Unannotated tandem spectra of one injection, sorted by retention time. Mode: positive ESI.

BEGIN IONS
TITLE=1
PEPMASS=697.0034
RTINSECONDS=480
81.0316 59
117.0924 79
119.0924 41
139.0739 49
157.1011 65
157.1210 49
158.9642 43
175.1275 44
226.9543 45
244.1688 64
273.1660 38
337.1039 100
360.2469 37
405.2989 36
446.2828 40
447.2918 53
448.3255 37
489.8972 52
551.4080 37
616.8706 37
621.3604 41
650.6158 50
681.4437 37
690.0061 36
697.0067 98
END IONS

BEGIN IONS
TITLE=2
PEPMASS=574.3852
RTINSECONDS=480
87.0445 9
90.9736 10
95.0785 9
99.0759 8
132.9816 10
155.1421 9
157.1218 9
172.0964 8
180.1428 11
235.1625 21
253.1448 9
257.2759 7
284.0889 9
301.8864 8
331.2160 10
431.2841 8
441.3023 8
451.3686 9
476.3543 13
488.1740 8
491.3102 9
501.4379 8
505.3241 10
506.3784 12
507.3530 12
560.1959 8
568.7679 12
574.3917 100
END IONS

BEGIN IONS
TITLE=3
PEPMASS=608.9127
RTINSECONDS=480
87.0451 94
117.0939 21
162.9098 27
182.8940 22
184.8909 26
200.1223 29
202.9865 22
206.1369 31
215.1459 31
226.9576 27
229.1471 65
284.2792 25
293.1719 21
302.2098 27
322.8905 22
337.1061 42
362.9227 26
378.9947 23
399.2458 23
403.9133 29
449.3351 23
526.9648 23
563.4247 31
588.3875 27
589.6626 28
595.8382 29
605.5149 23
608.9061 100
END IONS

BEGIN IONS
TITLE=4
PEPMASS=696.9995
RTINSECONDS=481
83.0849 17
117.0927 47
120.9863 25
175.1310 49
200.9547 18
215.1417 43
226.9467 25
255.1526 24
261.7134 16
273.1642 20
273.2050 23
302.2097 21
337.1043 57
447.2958 17
545.3663 19
563.3794 28
615.9223 16
649.5426 16
688.9800 17
692.9550 16
696.9962 100
END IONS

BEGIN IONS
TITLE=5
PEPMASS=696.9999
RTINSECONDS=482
120.9949 20
157.1041 20
158.9655 15
175.1337 34
186.1277 23
215.1470 28
226.9514 37
233.1784 36
239.0772 14
244.1716 40
325.2085 17
337.1028 21
354.8940 16
372.2084 15
505.3360 34
506.3614 21
588.7304 19
603.4109 17
621.4184 26
629.4722 17
679.4634 26
688.9703 20
693.3132 16
693.4416 19
695.4329 20
697.0037 100
END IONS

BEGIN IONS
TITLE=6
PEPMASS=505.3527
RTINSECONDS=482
89.0567 7
90.9792 7
184.8871 27
186.9083 22
238.9846 7
242.9198 8
268.2265 7
301.1996 7
320.8693 6
323.0432 7
366.1368 7
367.1197 6
377.3066 7
389.8542 7
399.2473 8
401.2439 8
456.8332 7
457.2795 10
458.3522 6
473.3732 8
482.3801 11
501.8133 10
502.3078 6
502.3775 8
503.2941 40
503.3385 19
503.3950 10
505.3530 100
END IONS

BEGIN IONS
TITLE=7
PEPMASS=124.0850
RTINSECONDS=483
123.0603 8
123.0940 24
124.0382 6
124.0878 100
END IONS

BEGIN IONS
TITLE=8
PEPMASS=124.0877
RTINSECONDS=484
83.0598 13
124.0875 100
END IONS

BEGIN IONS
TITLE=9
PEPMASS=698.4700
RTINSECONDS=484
118.0856 4
157.1026 6
158.9666 6
175.1334 6
186.1211 7
226.9526 12
233.1846 9
244.1660 7
273.1854 11
311.0012 6
311.2939 6
337.1020 9
363.1023 6
430.9095 14
445.2909 5
447.2866 7
503.3179 5
505.8629 5
559.6766 4
584.7197 7
621.4280 6
648.4403 4
676.4799 5
688.4959 8
695.4674 6
695.9893 14
696.4866 13
698.4659 100
END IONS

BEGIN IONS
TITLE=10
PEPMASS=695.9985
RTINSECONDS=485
116.0786 22
117.0855 25
157.1226 48
158.9637 83
181.0897 23
216.9165 50
218.9262 28
226.9483 57
233.1794 25
243.9172 24
244.1283 45
244.1752 27
271.1612 25
337.1046 38
420.8813 30
506.3655 28
531.6977 36
563.3737 29
568.4547 26
598.8961 28
628.7591 37
640.4139 25
645.8873 38
646.6381 25
685.4512 29
688.4907 43
693.4681 100
694.4643 48
END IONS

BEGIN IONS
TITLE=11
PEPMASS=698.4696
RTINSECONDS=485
184.8887 11
186.1236 8
215.1413 4
226.9495 8
273.1889 4
291.2206 4
297.1669 4
337.1100 9
368.9988 4
386.2317 4
430.9048 9
443.2493 5
456.3166 4
505.3306 7
559.5422 4
566.3915 4
663.4553 4
665.4677 5
675.2887 4
677.6145 5
695.1470 5
695.4353 5
695.5294 5
695.9845 10
696.4907 6
698.4684 100
END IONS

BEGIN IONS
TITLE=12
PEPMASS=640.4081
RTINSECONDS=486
87.0425 3
88.0474 3
128.9487 3
133.0883 3
184.8841 3
230.9863 2
232.9170 3
255.2819 3
261.1310 3
264.9300 3
284.8125 2
311.2969 4
316.8323 3
326.2025 3
358.1678 4
366.8080 4
418.2661 2
423.3629 3
469.9590 2
588.3754 3
593.6448 3
603.3998 3
637.2640 3
637.7408 3
637.9296 4
638.1322 3
638.4429 7
640.4088 100
END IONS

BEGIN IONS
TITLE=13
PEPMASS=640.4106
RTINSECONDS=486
87.0433 14
99.0840 4
101.0750 4
145.0809 4
201.1238 3
204.9250 3
229.1434 6
242.1507 3
258.1348 5
293.1724 5
295.2905 3
311.2928 3
325.2110 5
327.1797 3
337.1026 7
446.9742 3
449.9071 4
461.9832 3
558.0124 4
588.4070 4
615.8175 3
617.8854 2
636.8417 3
637.2539 3
637.4416 7
637.9319 10
638.4368 6
640.4142 100
END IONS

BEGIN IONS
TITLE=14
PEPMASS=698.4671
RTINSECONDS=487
87.0440 5
117.0927 3
133.0923 3
184.8855 5
226.9514 7
273.1907 4
299.9774 2
307.1949 3
337.1002 3
338.0996 4
365.1227 3
384.3217 5
385.2342 4
389.2658 5
409.1792 2
426.2225 3
430.9137 6
447.2720 3
447.9831 3
457.2754 3
504.3203 3
549.2198 3
561.8596 3
684.5989 3
695.4337 5
696.0186 4
696.4769 4
698.4678 100
END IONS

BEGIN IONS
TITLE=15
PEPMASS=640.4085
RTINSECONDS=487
81.0344 2
87.0446 9
101.0733 1
200.1222 1
248.8839 1
258.1549 2
261.0940 1
273.7143 2
329.0182 1
336.7611 1
337.0958 3
403.2477 1
418.2735 1
519.3511 2
597.3943 2
603.4021 2
617.4070 3
617.9041 1
620.2597 1
629.4509 2
635.3050 1
637.1754 1
637.5430 2
637.9300 9
638.4301 3
640.4100 100
END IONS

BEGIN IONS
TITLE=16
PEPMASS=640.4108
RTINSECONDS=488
87.0446 6
89.0609 1
169.0834 1
200.1203 2
203.1264 1
211.0983 1
216.9339 1
226.1507 1
258.1593 1
261.1682 1
287.1814 1
306.8694 1
325.1970 1
341.2230 1
359.2088 1
365.1301 1
476.3062 1
617.4166 1
617.9031 1
618.4341 1
623.0684 1
623.1329 1
637.4116 2
637.9305 8
638.4388 8
638.6055 1
640.4097 100
END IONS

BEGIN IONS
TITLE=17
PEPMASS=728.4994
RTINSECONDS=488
117.0870 2
157.1225 2
166.1250 2
175.1269 2
213.1141 2
215.1479 3
273.1857 2
311.2937 2
320.8765 1
337.1136 3
517.3028 2
560.8215 2
563.3820 1
572.0118 2
685.4341 2
693.4233 2
724.3992 2
724.4542 2
724.6035 12
725.5232 3
725.6025 8
725.9581 1
726.0190 2
726.1602 2
726.5203 6
726.6193 2
728.4998 100
END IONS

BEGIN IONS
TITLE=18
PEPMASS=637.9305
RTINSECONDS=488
81.0233 15
87.0443 100
200.1186 19
203.1265 24
219.1761 16
226.9497 35
258.1549 31
283.1473 15
283.2670 20
288.1120 15
299.1249 16
311.2916 21
319.2157 22
329.2431 15
345.7278 18
362.9228 58
387.7563 15
430.9196 36
449.4040 15
454.9424 18
457.2902 15
533.5836 19
566.9534 16
617.4169 43
617.9113 19
634.4254 17
635.4608 20
637.9346 70
END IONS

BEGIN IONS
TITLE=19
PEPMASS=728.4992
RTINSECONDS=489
117.0901 4
158.1268 1
175.1320 4
215.1436 1
270.9871 1
291.2156 1
322.8857 1
329.1959 1
370.8220 1
389.7758 1
396.3443 1
447.2790 1
447.8308 1
658.2072 1
660.4819 1
661.8125 1
679.4572 1
685.4221 1
698.9651 1
717.5216 2
724.6121 3
725.6049 3
725.8291 1
726.0300 6
726.1525 1
726.5215 8
726.6083 1
728.4999 100
END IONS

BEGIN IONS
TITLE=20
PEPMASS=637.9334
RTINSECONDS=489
87.0451 35
90.9777 16
158.9639 24
159.1152 18
200.1267 21
203.1240 16
216.9114 15
226.1089 15
226.9497 54
281.2370 16
299.1435 37
337.1013 29
338.1154 30
362.9250 31
365.1414 23
404.2354 16
430.9094 47
473.2893 17
487.1039 17
498.9062 21
571.7525 16
603.9100 22
617.9193 48
634.4635 19
635.3571 15
635.4466 19
635.4808 16
637.9388 100
END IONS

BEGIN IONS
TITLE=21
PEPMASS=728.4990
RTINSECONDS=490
117.0917 1
157.1047 1
175.1307 2
184.8926 1
186.1283 1
215.1435 1
226.9525 2
233.1755 1
300.9198 1
321.8626 1
331.2096 1
390.2581 1
391.9077 1
505.3518 1
585.4688 1
660.1654 1
717.5038 1
718.4791 1
724.6047 2
724.6641 1
724.9709 2
725.4745 1
725.5181 1
725.6134 1
726.0173 5
726.5150 3
726.8091 1
728.4988 100
END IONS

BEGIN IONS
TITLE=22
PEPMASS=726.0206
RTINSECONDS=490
117.0907 67
184.8875 33
186.1258 38
215.1440 41
226.9497 38
233.1765 29
255.1524 21
273.1682 29
291.2230 26
329.2613 22
337.1146 34
369.2581 21
448.3072 21
458.7990 24
564.9967 23
592.7372 23
669.3781 25
709.8072 23
723.3957 27
723.6060 100
724.3948 32
724.4860 21
726.0170 98
END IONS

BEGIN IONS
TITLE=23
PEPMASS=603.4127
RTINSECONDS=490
87.0409 3
107.0699 3
107.0844 3
117.0872 3
135.0027 2
157.1252 3
160.9169 4
162.9086 2
200.9487 3
206.1477 6
226.9583 3
235.1554 3
293.2018 5
324.1071 4
336.9478 3
400.2401 3
410.7723 4
420.8183 2
433.2808 3
465.2349 4
469.1856 4
487.9001 3
532.8701 4
559.4407 3
594.8803 5
601.2460 5
601.4293 5
603.4107 100
END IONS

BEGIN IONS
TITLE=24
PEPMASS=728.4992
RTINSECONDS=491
81.0321 1
117.0913 3
137.1095 1
184.8874 1
186.1182 1
226.9513 1
244.1624 1
273.1834 1
302.2147 1
389.2480 1
420.8981 1
456.9610 1
524.8274 1
563.3695 1
610.1288 1
717.4834 1
717.5140 1
718.0009 1
720.2941 1
724.5767 1
724.8182 1
724.9741 1
725.4980 1
726.0259 5
726.1597 1
726.4398 1
726.5215 5
728.4985 100
END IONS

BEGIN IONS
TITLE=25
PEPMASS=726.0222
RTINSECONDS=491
117.0917 31
139.0722 12
157.1230 28
158.9652 17
175.1405 27
185.8882 15
215.1443 34
252.8768 14
269.1336 12
273.1897 17
302.2049 23
313.1970 17
331.2106 17
365.1513 15
371.2433 13
387.2284 14
487.2543 13
503.3345 15
505.3436 22
534.8759 15
593.3516 15
621.4075 15
717.5036 20
718.0027 38
723.6040 37
724.4059 19
726.0225 100
END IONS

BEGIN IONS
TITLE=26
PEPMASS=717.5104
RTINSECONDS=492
81.0305 16
90.9743 20
101.0954 16
115.0731 12
117.0928 100
118.0936 14
131.0336 15
157.1200 11
162.9993 13
175.1346 39
184.8885 14
186.1254 24
215.1478 28
226.9486 14
244.1621 56
252.8824 13
273.1882 25
331.2197 49
338.1060 12
389.2494 15
447.2879 16
505.3362 13
563.3745 23
563.4146 18
589.9471 11
622.4429 13
662.1141 12
715.4672 16
END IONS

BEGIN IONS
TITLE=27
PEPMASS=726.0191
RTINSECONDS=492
87.0410 22
115.0769 32
117.0907 100
144.0697 22
175.1349 27
215.1443 39
233.1816 35
244.8875 21
302.2124 51
313.1980 27
337.1187 35
505.3351 24
661.4554 47
717.4976 43
720.6970 23
722.4502 32
722.5972 48
723.4061 35
723.6028 50
724.4493 24
724.4854 23
726.0217 73
END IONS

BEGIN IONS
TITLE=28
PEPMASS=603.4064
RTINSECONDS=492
87.0436 7
99.0826 3
117.0897 4
128.9560 3
142.9439 3
158.1297 6
162.8983 3
162.9991 3
184.8879 7
186.1272 3
188.9545 4
203.1320 4
215.0314 4
226.9534 6
262.0390 3
262.8644 3
264.1769 3
485.3235 5
524.3445 3
533.3796 4
537.3771 3
555.8408 3
579.0267 5
588.3703 4
600.4629 5
601.0937 6
601.4318 4
603.4126 100
END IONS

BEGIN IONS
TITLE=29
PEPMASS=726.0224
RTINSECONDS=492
81.0311 19
101.0972 14
117.0914 41
175.1340 36
186.1330 13
215.1469 25
233.1726 14
252.8739 11
273.1606 17
302.1972 10
302.7133 12
331.2240 24
365.1303 12
447.3043 22
486.3545 10
505.3258 19
505.8561 13
607.7911 11
714.5948 15
717.4699 10
718.0186 12
722.5012 11
722.5801 42
723.3898 34
723.5381 18
723.6011 30
724.4705 22
726.0142 100
END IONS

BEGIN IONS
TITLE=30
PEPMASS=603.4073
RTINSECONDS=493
90.9781 7
100.0863 6
101.0982 4
148.9375 5
175.1379 4
190.1128 4
206.8909 6
216.9200 4
226.9569 6
228.9977 5
229.1281 6
243.9434 4
254.1503 5
268.9434 5
286.8364 4
286.9516 5
301.1425 4
337.1859 5
388.8436 4
399.2225 6
402.8185 4
505.4637 5
563.0434 5
568.9063 5
582.4039 11
601.3470 9
601.4476 13
603.4094 100
END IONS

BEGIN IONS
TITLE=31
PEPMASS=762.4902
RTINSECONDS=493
158.9623 13
200.9586 16
226.9491 22
246.9271 10
254.8946 10
277.1686 10
318.8680 13
337.1062 16
400.9082 10
430.9083 13
440.2150 9
488.7800 10
488.8589 11
495.1797 10
710.1754 10
727.2305 13
728.5038 100
728.5769 9
728.6282 16
729.0132 57
729.5057 16
729.5438 14
730.0010 19
730.5095 17
750.8456 14
758.8909 9
759.4498 9
759.8427 11
END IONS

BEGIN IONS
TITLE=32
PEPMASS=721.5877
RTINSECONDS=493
115.0647 6
117.0920 49
118.0916 6
157.1015 9
175.1297 9
186.1232 14
200.9500 8
226.9540 11
233.1809 15
244.1284 6
244.1646 15
252.8773 7
273.1834 6
302.2126 14
313.1976 7
331.7450 9
371.2375 6
447.2921 12
505.3255 6
621.4124 6
622.4189 6
679.4502 6
717.5133 9
718.0062 7
718.0574 7
719.4751 8
719.5621 9
721.5836 100
END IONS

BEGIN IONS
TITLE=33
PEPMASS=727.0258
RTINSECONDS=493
99.0830 24
117.0945 40
175.1307 40
186.1199 34
211.0919 29
233.1774 67
273.1818 41
304.1890 25
329.1921 30
331.2057 27
360.2531 39
389.2482 65
448.2996 24
505.3350 52
563.3838 37
678.3610 26
679.4626 27
717.5152 26
723.3873 26
723.5949 100
724.3901 34
724.4666 38
724.5890 39
724.7527 43
724.9652 31
725.0991 34
END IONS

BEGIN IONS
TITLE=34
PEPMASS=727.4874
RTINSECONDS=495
117.0903 11
185.1190 4
186.1266 11
226.9457 4
233.1752 11
337.1061 9
348.8246 4
366.8548 4
389.2531 20
447.2923 5
497.2942 5
505.3308 5
536.8170 5
563.3741 6
599.4238 8
600.4319 5
661.4301 4
685.4435 7
724.3855 5
724.4543 5
724.6131 4
724.8220 5
724.9584 8
725.0099 11
725.4149 5
725.5210 6
725.5586 5
727.4937 100
END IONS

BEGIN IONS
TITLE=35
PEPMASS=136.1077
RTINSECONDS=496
94.0645 22
108.9802 28
120.0837 16
121.0887 100
134.0983 35
END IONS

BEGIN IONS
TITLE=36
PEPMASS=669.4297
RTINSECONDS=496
81.0297 2
87.0447 9
90.9769 6
200.1220 4
203.1300 3
226.9522 2
255.1561 2
258.1640 2
287.1813 1
325.1944 2
337.1078 2
362.9243 2
406.3372 1
533.3262 2
599.4294 31
600.4312 9
619.5219 2
621.4089 5
622.4130 3
623.4037 1
631.4315 2
646.9278 2
666.4628 2
666.6565 2
666.9524 16
667.1090 1
667.4533 15
669.4327 100
END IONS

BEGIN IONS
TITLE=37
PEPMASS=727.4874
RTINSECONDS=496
117.0891 7
139.0722 4
163.0002 4
182.9886 4
216.9170 4
226.9583 5
244.1647 6
337.0975 6
338.1283 4
350.2788 5
365.1486 5
389.2503 11
426.2898 3
430.9058 4
447.2882 5
479.8206 4
505.3362 4
505.3808 4
563.3706 5
599.3652 6
599.4198 7
599.4739 5
600.4423 4
659.1498 4
686.4654 4
724.3885 5
725.5003 14
727.4933 100
END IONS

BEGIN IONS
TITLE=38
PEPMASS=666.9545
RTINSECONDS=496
87.0443 65
145.0858 11
158.9663 12
184.8914 10
226.9493 10
229.1434 10
287.1842 17
298.1913 9
311.2950 9
348.8255 13
399.2361 8
473.2872 11
475.2957 8
581.7700 10
588.2903 8
599.4309 100
600.2913 9
600.4255 37
621.4099 9
621.4427 12
622.4174 13
646.4277 11
646.9356 9
651.6975 10
659.9794 9
663.4717 13
665.4487 13
666.9557 30
END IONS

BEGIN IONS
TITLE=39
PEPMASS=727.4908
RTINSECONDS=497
121.0244 3
133.0906 3
149.1934 3
157.1263 3
224.8851 3
226.9555 6
256.9492 4
264.1825 3
272.1812 8
337.0876 4
338.0984 4
363.1712 3
385.2698 3
387.8666 4
389.2629 5
425.9836 3
438.3060 3
457.8343 4
522.7261 4
599.4244 7
658.4919 4
698.4368 3
704.3842 4
709.7426 3
716.9692 3
723.6035 4
725.5081 7
727.4892 100
END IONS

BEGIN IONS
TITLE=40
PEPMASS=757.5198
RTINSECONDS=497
90.9760 4
157.1238 4
200.9509 9
226.9503 10
238.1414 4
264.9313 4
313.1975 4
337.1155 5
354.8944 5
365.1336 12
366.1420 4
407.1341 4
423.3683 7
463.3617 4
488.8691 4
490.3398 4
504.1710 5
546.3878 4
556.8524 6
566.8270 5
622.7581 4
701.2564 4
716.8361 4
742.1721 4
747.7802 5
755.0312 6
755.5558 8
757.5204 100
END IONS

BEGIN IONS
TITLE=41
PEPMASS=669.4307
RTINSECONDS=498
87.0449 7
200.1202 2
226.1312 1
226.9568 1
229.1535 2
233.1710 1
241.1008 1
255.1522 1
258.1667 2
280.1878 1
287.1812 2
311.1865 1
311.2992 1
337.1066 1
371.2537 1
404.2889 1
571.1476 1
599.4266 7
600.4296 3
621.4033 2
646.4230 2
647.3873 1
647.4372 2
666.4680 1
666.9528 13
667.4572 10
667.5552 1
669.4310 100
END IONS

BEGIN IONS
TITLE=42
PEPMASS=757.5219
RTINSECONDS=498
81.0301 3
90.9730 2
117.0916 2
175.1308 2
226.9486 9
252.8750 2
254.9058 3
266.9801 2
300.8189 2
322.9691 3
336.6995 2
337.1073 2
352.8889 6
365.1394 20
366.1388 4
413.2718 3
424.8409 3
429.3000 6
446.3920 2
533.9037 2
605.3808 2
648.5308 2
727.4822 4
728.5024 4
752.9135 2
755.0521 3
755.5569 6
757.5214 100
END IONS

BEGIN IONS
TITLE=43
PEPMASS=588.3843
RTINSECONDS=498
97.0629 5
135.0025 4
152.9603 6
157.1223 9
158.9611 5
184.8874 14
188.9260 5
217.1168 4
239.0108 4
250.8807 8
252.8588 4
255.0579 4
255.1557 7
302.1989 5
335.2120 4
355.1675 5
383.2375 4
392.1625 4
413.2593 4
438.2692 5
534.9942 4
553.3953 5
565.3851 7
565.8967 8
566.3729 4
584.8544 5
585.9193 4
588.3852 100
END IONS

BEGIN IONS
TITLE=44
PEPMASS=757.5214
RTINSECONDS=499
115.0768 2
117.0910 3
175.1287 2
226.9482 3
244.1718 3
247.8336 2
254.9084 2
302.2010 2
302.8187 2
331.2351 2
337.1252 2
352.7967 2
352.8289 2
365.1332 18
366.1388 3
457.2924 2
557.0606 2
598.6110 2
638.0223 2
712.3973 2
727.4369 2
728.0009 2
728.9982 2
746.5477 2
755.0462 7
755.5373 5
755.9924 2
757.5166 100
END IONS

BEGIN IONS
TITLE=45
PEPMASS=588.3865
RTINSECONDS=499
87.0446 8
90.9764 4
113.0640 4
128.9545 4
177.0148 4
196.1049 4
196.2451 7
211.1229 4
215.1486 5
226.9424 10
227.0695 5
231.2206 4
246.8401 5
252.8604 5
255.1523 6
286.8442 4
320.8649 4
354.9064 5
373.2449 5
413.3463 5
519.0010 4
536.8838 5
543.3601 5
565.8816 13
585.4574 7
585.9120 7
586.3961 4
588.3860 100
END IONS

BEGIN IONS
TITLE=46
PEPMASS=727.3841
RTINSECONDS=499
252.8809 4
337.1050 100
338.1092 17
339.1057 7
413.2756 4
685.4334 7
723.4078 5
724.4261 5
END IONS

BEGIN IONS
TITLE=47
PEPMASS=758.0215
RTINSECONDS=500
90.9773 2
117.0911 2
140.0658 1
158.9644 2
175.1343 1
184.8886 2
186.1214 1
216.9219 2
226.9512 5
244.1595 2
313.1959 1
337.1047 1
351.2008 1
360.2175 1
365.1432 6
366.1379 2
420.8886 2
487.3136 2
708.4357 1
738.1608 1
754.5040 2
754.7342 1
754.9987 1
755.0399 2
755.5457 5
756.0377 3
756.5197 2
758.0217 100
END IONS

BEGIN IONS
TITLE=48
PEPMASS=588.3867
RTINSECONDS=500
99.0799 3
158.1251 3
175.1248 3
184.8894 11
205.1848 4
206.1217 4
212.9517 3
216.9191 4
226.9507 5
235.1613 8
252.8849 3
255.1478 3
283.3182 4
293.6958 3
314.7955 3
320.8673 5
353.2328 5
433.2944 3
451.3810 9
452.3824 8
456.8321 3
475.2009 4
479.0013 4
535.2545 5
565.3882 8
565.8740 5
585.5304 3
588.3877 100
END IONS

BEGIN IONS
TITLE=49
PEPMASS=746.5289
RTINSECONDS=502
81.0310 18
87.0481 10
117.0903 38
175.1337 28
186.1182 35
215.1442 57
226.9525 15
233.1733 36
234.1636 11
235.1602 13
244.1700 30
245.1597 11
271.7077 12
273.1905 26
331.7342 10
336.9249 10
389.2491 15
429.2843 10
438.2883 15
506.3344 12
563.3641 14
679.4623 22
680.4677 12
735.4839 14
737.5030 14
743.5381 12
744.1559 22
744.8366 100
END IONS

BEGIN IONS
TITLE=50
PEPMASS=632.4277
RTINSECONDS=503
90.9761 4
99.0799 6
129.9774 2
149.0565 2
150.9330 2
157.1214 3
158.9644 10
184.8878 3
226.9463 7
235.1579 9
239.1687 3
264.1863 3
294.9366 3
351.2451 2
362.9321 11
394.9799 2
417.2451 3
430.9088 7
449.5119 2
494.9054 3
498.9082 3
509.8297 2
598.4238 3
628.7321 3
629.7406 2
629.9570 2
630.4713 4
632.4321 100
END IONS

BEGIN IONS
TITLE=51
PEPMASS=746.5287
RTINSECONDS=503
87.0434 9
115.0750 12
117.0920 100
175.1321 58
186.1228 45
215.1443 46
226.9489 20
233.1753 22
244.1628 9
273.1925 17
302.2077 22
357.7658 12
360.2477 12
389.2598 13
447.2906 16
487.3188 11
505.3289 15
563.3823 21
621.4272 15
622.4291 10
679.4749 14
680.4595 12
712.4586 10
737.4962 12
743.1785 11
744.1670 12
744.4854 28
744.8510 59
END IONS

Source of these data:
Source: Homo sapiens
Instrument: maXis
Material: feces
Title: Danone fermentation study
Keywords: fecal, fermentation, fermented foods
MassIVE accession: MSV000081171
